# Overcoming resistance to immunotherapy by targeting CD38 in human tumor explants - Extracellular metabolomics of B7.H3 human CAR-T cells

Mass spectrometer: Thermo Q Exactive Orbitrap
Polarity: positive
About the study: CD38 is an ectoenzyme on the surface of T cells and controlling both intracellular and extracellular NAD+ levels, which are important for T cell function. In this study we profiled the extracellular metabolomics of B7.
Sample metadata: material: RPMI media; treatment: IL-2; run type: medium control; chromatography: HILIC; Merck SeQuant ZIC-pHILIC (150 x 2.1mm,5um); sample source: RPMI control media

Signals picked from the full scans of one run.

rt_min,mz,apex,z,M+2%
2.21,347.104,7.6e5,-,-
2.21,162.076,7.4e5,-,-
2.21,200.145,6.9e5,-,-
2.21,222.113,6.4e5,-,-
2.21,275.139,5.8e5,-,-
2.21,291.134,5.7e5,-,-
2.21,264.108,5.2e5,-,-
2.21,227.103,5.1e5,-,-
2.21,198.113,4.3e5,-,-
2.21,231.170,3.7e5,-,-
2.21,261.069,3.4e5,-,-
2.21,212.128,3.4e5,-,-
2.21,165.102,3.3e5,-,-
2.21,168.077,3.3e5,-,-
2.21,363.238,3.2e5,-,-
2.21,236.166,2.9e5,-,-
2.21,200.128,2.8e5,-,-
2.21,257.150,2.8e5,-,-
2.21,302.102,2.6e5,-,-
2.21,287.233,2.4e5,-,-
2.23,261.121,5.7e5,-,-
2.23,158.081,5.6e5,-,-
2.23,260.139,4.6e5,-,-
2.23,383.227,3.5e5,-,-
2.23,151.087,2.7e5,-,-
2.23,225.124,2.4e5,-,-
2.25,358.207,1.3e6,-,-
2.25,128.107,7.2e5,-,-
2.25,187.144,4.8e5,-,-
2.25,341.171,2.7e5,-,-
2.27,166.050,7.6e5,-,-
2.27,274.201,6.9e5,-,-
2.27,194.085,5.4e5,-,-
2.27,153.102,3.0e5,-,-
2.27,195.114,2.7e5,-,-
2.27,253.129,2.4e5,-,-
2.29,274.092,8.3e5,-,-
2.29,214.091,7.6e5,-,-
2.29,234.077,7.2e5,-,-
2.29,145.076,4.1e5,-,-
2.31,136.076,1.1e6,-,-
2.31,177.112,7.9e5,-,-
2.31,159.092,7.5e5,-,-
2.33,212.149,1.5e6,1,-
2.33,159.113,2.6e5,-,-
2.35,174.113,5.9e5,-,-
2.35,186.113,5.8e5,-,-
2.35,146.060,5.7e5,-,-
2.35,200.056,4.9e5,-,-
2.35,139.123,4.4e5,-,-
2.35,250.119,3.0e5,-,-
2.35,517.166,2.4e5,-,-
2.37,516.174,1.8e6,-,-
2.37,258.080,3.4e5,-,-
2.37,275.049,2.4e5,-,-
2.39,142.061,6.1e5,-,-
2.41,132.102,2.0e6,-,-
2.41,217.105,1.5e6,1,-
2.41,144.048,1.0e6,-,-
2.41,213.087,8.2e5,-,-
2.41,152.047,5.2e5,-,-
2.41,175.119,4.9e5,-,-
2.41,172.116,4.4e5,-,-
2.41,384.129,4.0e5,-,-
2.41,173.129,4.0e5,-,-
2.41,117.102,2.9e5,-,-
2.43,267.145,2.8e6,1,-
2.43,104.107,1.2e6,-,-
2.43,208.097,6.7e5,-,-
2.43,86.097,5.0e5,-,-
2.43,154.050,4.5e5,-,-
2.43,196.097,4.3e5,-,-
2.43,169.134,4.0e5,-,-
2.43,214.108,3.9e5,-,-
2.43,274.129,3.0e5,-,-
2.43,124.043,3.0e5,-,-
2.43,121.076,2.7e5,-,-
2.43,147.077,2.3e5,-,-
2.45,85.040,6.4e5,-,-
2.45,142.050,5.2e5,-,-
2.45,155.107,4.9e5,-,-
2.47,160.076,7.5e5,-,-
2.47,173.137,4.3e5,-,-
2.47,153.036,3.0e5,-,-
2.49,124.076,4.9e5,-,-
2.49,144.066,4.8e5,-,-
2.49,150.055,2.5e5,-,-
2.49,136.064,2.3e5,-,-
2.51,198.053,2.4e6,1,-
2.51,149.071,1.5e6,-,-
2.51,179.090,1.4e6,-,-
2.51,168.066,1.0e6,-,-
2.51,203.055,2.5e5,-,-
2.53,222.053,2.6e6,1,-
2.53,172.097,5.6e5,-,-
2.55,169.097,6.1e5,-,-
2.55,220.082,4.0e5,-,-
2.55,145.050,2.6e5,-,-
2.55,175.087,2.3e5,-,-
2.56,138.066,1.2e6,-,-
2.56,138.092,5.3e5,-,-
2.58,111.092,6.6e5,-,-
2.58,280.102,2.5e5,-,-
2.60,243.088,4.2e5,-,-
2.60,184.097,4.1e5,-,-
2.60,157.072,3.9e5,-,-
2.60,257.063,3.8e5,-,-
2.62,271.043,4.1e5,-,-
2.64,130.086,1.4e6,1,-
2.64,169.076,4.3e5,-,-
2.66,112.087,2.8e6,-,-
2.66,73.076,2.6e6,-,-
2.66,98.071,2.3e6,-,-
2.66,124.087,2.2e6,-,-
2.66,137.082,2.0e6,-,-
2.66,173.079,1.7e6,-,-
2.66,76.039,1.7e6,-,-
2.66,140.082,1.4e6,-,-
2.66,125.082,1.4e6,-,-
2.66,116.017,1.3e6,-,-
2.66,122.071,1.2e6,-,-
2.66,101.071,1.1e6,-,-
2.66,260.186,9.3e5,-,-
2.66,110.071,9.1e5,-,-
2.66,97.076,9.1e5,-,-
2.66,136.087,8.7e5,-,-
2.66,156.077,8.0e5,-,-
2.66,154.098,7.8e5,-,-
2.66,163.098,7.6e5,-,-
2.66,149.082,7.1e5,-,-
2.66,152.082,6.6e5,-,-
2.66,179.093,6.5e5,-,-
2.66,193.109,6.5e5,-,-
2.66,133.086,6.0e5,-,-
2.66,123.067,6.0e5,-,-
2.66,155.093,5.8e5,-,-
2.66,145.097,5.7e5,-,-
2.66,128.082,5.7e5,-,-
2.66,207.124,5.6e5,-,-
2.66,117.066,5.3e5,-,-
2.66,170.093,5.1e5,-,-
2.66,175.098,5.0e5,-,-
2.66,243.106,4.9e5,-,-
2.66,139.098,4.7e5,-,-
2.66,139.087,4.5e5,-,-
2.66,167.093,4.3e5,-,-
2.66,127.050,4.2e5,-,-
2.66,165.077,4.1e5,-,-
2.66,202.108,4.1e5,-,-
2.66,165.114,4.1e5,-,-
2.66,164.093,4.0e5,-,-
2.66,115.087,3.9e5,-,-
2.66,148.087,3.9e5,-,-
2.66,206.104,3.8e5,-,-
2.66,138.103,3.8e5,-,-
2.66,85.076,3.8e5,-,-
2.66,176.093,3.7e5,-,-
2.66,110.060,3.5e5,-,-
2.66,209.103,3.3e5,-,-
2.66,218.103,3.2e5,-,-
2.66,153.077,3.0e5,-,-
2.66,87.055,2.7e5,-,-
2.66,256.082,2.5e5,-,-
2.66,183.113,2.4e5,-,-
2.66,178.097,2.4e5,-,-
2.66,242.284,2.4e5,-,-
2.66,194.073,2.4e5,-,-
2.68,89.060,1.8e6,-,-
2.68,147.055,7.1e5,-,-
2.68,230.066,4.1e5,-,-
2.72,182.045,5.3e5,-,-
2.74,146.045,5.0e5,-,-
2.74,269.139,4.7e5,-,-
2.74,188.128,4.3e5,-,-
2.74,216.063,4.1e5,-,-
2.74,197.092,2.5e5,-,-
2.76,323.106,7.7e5,1,-
2.76,157.170,6.8e5,-,-
2.76,537.152,6.4e5,-,-
2.76,228.087,5.4e5,-,-
2.76,198.076,4.5e5,-,-
2.76,171.077,4.5e5,-,-
2.76,258.080,3.7e5,-,-
2.76,131.082,3.5e5,-,-
2.76,142.086,2.7e5,-,-
2.78,174.076,3.7e5,-,-
2.78,345.088,2.6e5,-,-
2.80,210.076,3.2e5,-,-
2.80,194.073,2.4e5,-,-
2.82,181.109,1.2e6,1,-
2.82,111.055,9.3e5,-,-
2.82,86.060,8.5e5,-,-
2.82,250.092,3.7e5,-,-
2.84,161.071,8.9e5,-,-
2.86,190.098,4.2e5,-,-
2.88,202.180,2.7e6,1,-
2.88,277.064,4.5e5,-,-
2.88,170.045,4.0e5,-,-
2.88,130.050,2.9e5,-,-
2.90,187.060,1.3e6,1,-
2.90,232.082,9.5e5,-,-
2.90,137.071,8.2e5,-,-
2.90,244.082,4.7e5,-,-
2.90,338.342,4.1e5,-,-
2.90,273.108,3.4e5,-,-
2.90,188.056,3.1e5,-,-
2.92,279.091,7.0e5,-,-
2.92,242.223,5.9e5,-,-
2.92,217.071,3.1e5,-,-
2.92,201.124,2.5e5,-,-
2.93,157.061,4.8e5,-,-
2.93,181.069,3.3e5,-,-
2.93,227.055,3.0e5,-,-
2.93,225.087,2.7e5,-,-
2.93,181.061,2.3e5,-,-
2.95,146.060,2.5e6,1,-
2.95,118.065,1.8e6,1,87
2.95,252.108,4.3e5,-,-
2.95,227.066,4.2e5,-,-
2.95,289.118,3.8e5,-,-
2.95,89.071,3.5e5,-,-
2.95,297.154,3.5e5,-,-
2.97,90.055,1.9e6,-,-
2.97,226.108,1.1e6,1,-
2.97,237.135,4.8e5,-,-
2.97,186.160,3.3e5,-,-
2.97,224.030,2.9e5,-,-
2.97,229.199,2.6e5,-,-
2.99,123.091,1.5e6,-,-
2.99,80.049,6.2e5,-,-
2.99,438.206,2.8e5,-,-
3.01,105.034,2.4e6,-,-
3.01,235.119,5.3e5,-,-
3.01,155.090,3.1e5,-,-
3.03,119.061,2.2e6,-,-
3.03,164.082,9.9e5,-,-
3.03,314.181,9.7e5,-,-
3.03,80.049,7.0e5,-,-
3.03,272.186,3.9e5,-,-
3.03,180.077,2.6e5,-,-
3.05,174.055,2.2e6,1,-
3.05,228.269,1.3e6,1,-
3.05,79.042,7.9e5,-,-
3.05,203.082,4.4e5,-,-
3.05,251.103,4.1e5,-,-
3.07,123.092,1.7e6,-,-
3.07,123.019,1.5e6,-,-
3.07,212.056,3.9e5,-,-
3.07,78.034,3.2e5,-,-
3.07,169.061,3.1e5,-,-
3.07,447.120,2.3e5,-,-
3.09,97.040,2.8e6,1,-
3.09,138.055,7.8e5,-,-
3.09,201.087,4.5e5,-,-
3.09,235.081,3.1e5,-,-
3.11,330.166,9.0e5,-,-
3.11,139.098,6.4e5,-,-
3.11,282.120,6.0e5,-,-
3.11,213.087,3.9e5,-,-
3.11,283.122,3.3e5,-,-
3.11,185.071,3.0e5,-,-
3.11,200.084,2.8e5,-,-
3.13,176.118,1.1e6,-,-
3.13,168.090,5.7e5,-,-
3.13,150.058,5.5e5,-,-
3.13,179.074,3.9e5,-,-
3.13,242.102,3.6e5,-,-
3.13,288.108,3.5e5,-,-
3.13,753.083,2.4e5,-,-
3.13,344.122,2.4e5,-,-
3.13,162.055,2.3e5,-,-
3.15,220.108,2.8e6,1,5
3.15,144.982,1.9e6,-,-
3.15,136.087,6.9e5,-,-
3.15,132.066,4.5e5,-,-
3.15,162.059,4.2e5,-,-
3.15,315.112,3.2e5,-,-
3.17,102.055,2.6e6,1,-
3.17,247.108,1.1e6,-,-
3.17,141.066,8.4e5,-,-
3.17,161.064,5.6e5,-,-
3.17,167.101,4.3e5,-,-
3.19,140.082,2.1e6,-,-
3.19,238.107,5.5e5,-,-
3.19,96.044,2.7e5,-,-
3.19,206.085,2.6e5,-,-
3.19,400.031,2.4e5,-,-
3.20,234.097,1.2e6,1,-
3.20,264.108,1.1e6,-,-
3.20,146.980,1.0e6,-,-
3.20,246.097,7.8e5,-,-
3.20,174.076,3.9e5,-,-
3.20,184.108,3.2e5,-,-
3.20,218.083,2.4e5,-,-
3.20,415.002,2.3e5,-,-
3.22,322.140,5.8e5,-,-
3.22,216.087,5.6e5,-,-
3.22,313.103,4.4e5,-,-
3.22,377.045,4.3e5,-,-
3.22,261.022,3.8e5,-,-
3.22,393.019,3.6e5,-,-
3.22,229.119,3.1e5,-,-
3.22,296.060,3.1e5,-,-
3.24,156.066,2.6e6,1,-
3.24,399.027,9.1e5,-,-
3.24,248.113,6.3e5,-,-
3.24,203.139,3.0e5,-,-
3.24,273.091,2.5e5,-,-
3.26,126.066,2.0e6,-,-
3.26,528.202,7.8e5,-,-
3.26,230.102,6.7e5,-,-
3.26,142.050,6.2e5,-,-
3.26,270.155,5.8e5,-,-
3.26,319.129,4.1e5,-,-
3.26,200.056,4.1e5,-,-
3.26,261.061,4.0e5,-,-
3.26,125.107,3.5e5,-,-
3.26,216.050,3.0e5,-,-
3.26,245.113,2.8e5,-,-
3.26,110.024,2.4e5,-,-
3.28,178.071,8.9e5,-,-
3.28,244.154,5.2e5,-,-
3.28,276.144,4.0e5,-,-
3.28,179.093,2.8e5,-,-
3.28,165.077,2.4e5,-,-
3.30,266.139,8.6e5,-,-
3.30,172.097,5.0e5,-,-
3.30,284.113,3.2e5,-,-
3.32,290.102,8.9e5,1,-
3.32,253.128,8.4e5,1,-
3.32,198.076,5.1e5,-,-
3.32,101.071,3.8e5,-,-
3.32,228.123,2.9e5,-,-
3.32,172.061,2.5e5,-,-
3.34,197.104,1.5e6,1,-
3.34,189.066,9.2e5,1,-
3.34,187.072,7.4e5,-,-
3.34,246.134,7.2e5,-,-
3.34,302.123,6.2e5,-,-
3.34,164.067,2.6e5,-,-
3.40,240.087,5.9e5,-,-
3.40,217.071,4.8e5,-,-
3.40,450.170,3.5e5,-,-
3.42,368.139,2.7e5,-,-
3.44,272.060,1.2e6,-,-
3.44,120.056,4.6e5,-,-
3.44,128.082,4.2e5,-,-
3.44,170.045,3.6e5,-,-
3.44,255.034,3.1e5,-,-
3.44,327.098,2.3e5,-,-
3.46,326.125,1.3e6,1,-
3.46,160.133,3.9e5,-,-
3.46,430.099,3.5e5,-,-
3.46,325.129,3.3e5,-,-
3.46,271.064,2.7e5,-,-
3.48,277.016,5.2e5,-,-
3.50,232.082,5.9e5,-,-
3.50,281.005,2.8e5,-,-
3.52,158.093,4.2e5,-,-
3.52,343.131,2.4e5,-,-
3.54,151.098,5.8e5,-,-
3.54,274.092,5.7e5,-,-
3.54,128.954,5.6e5,-,-
3.54,112.112,4.9e5,-,-
3.54,201.087,4.7e5,-,-
3.54,268.118,4.0e5,-,-
3.54,206.066,2.8e5,-,-
3.54,129.102,2.6e5,-,-
3.54,109.076,2.5e5,-,-
3.54,229.155,2.4e5,-,-
3.54,130.065,2.4e5,-,-
3.56,127.087,2.5e6,1,-
3.56,167.082,2.3e6,1,-
3.56,289.103,2.3e6,-,-
3.56,154.061,1.1e6,-,-
3.56,195.077,1.1e6,-,-
3.56,207.074,1.0e6,-,-
3.56,120.045,9.0e5,-,-
3.56,158.154,8.6e5,-,-
3.56,188.092,8.5e5,-,-
3.56,169.061,7.8e5,-,-
3.56,142.086,6.5e5,-,-
3.56,137.046,6.3e5,-,-
3.56,168.138,6.1e5,-,-
3.56,202.217,5.9e5,-,-
3.56,233.092,5.9e5,-,-
3.56,171.077,5.4e5,-,-
3.56,286.104,5.2e5,-,-
3.56,212.103,4.9e5,-,-
3.56,154.086,4.8e5,-,-
3.56,202.071,4.2e5,-,-
3.56,153.066,4.2e5,-,-
3.56,184.133,3.8e5,-,-
3.56,168.077,3.6e5,-,-
3.56,152.093,3.1e5,-,-
3.56,150.066,2.8e5,-,-
3.56,168.069,2.5e5,-,-
3.57,245.027,3.1e5,-,-
3.57,245.150,2.5e5,-,-
3.59,145.072,2.0e6,-,-
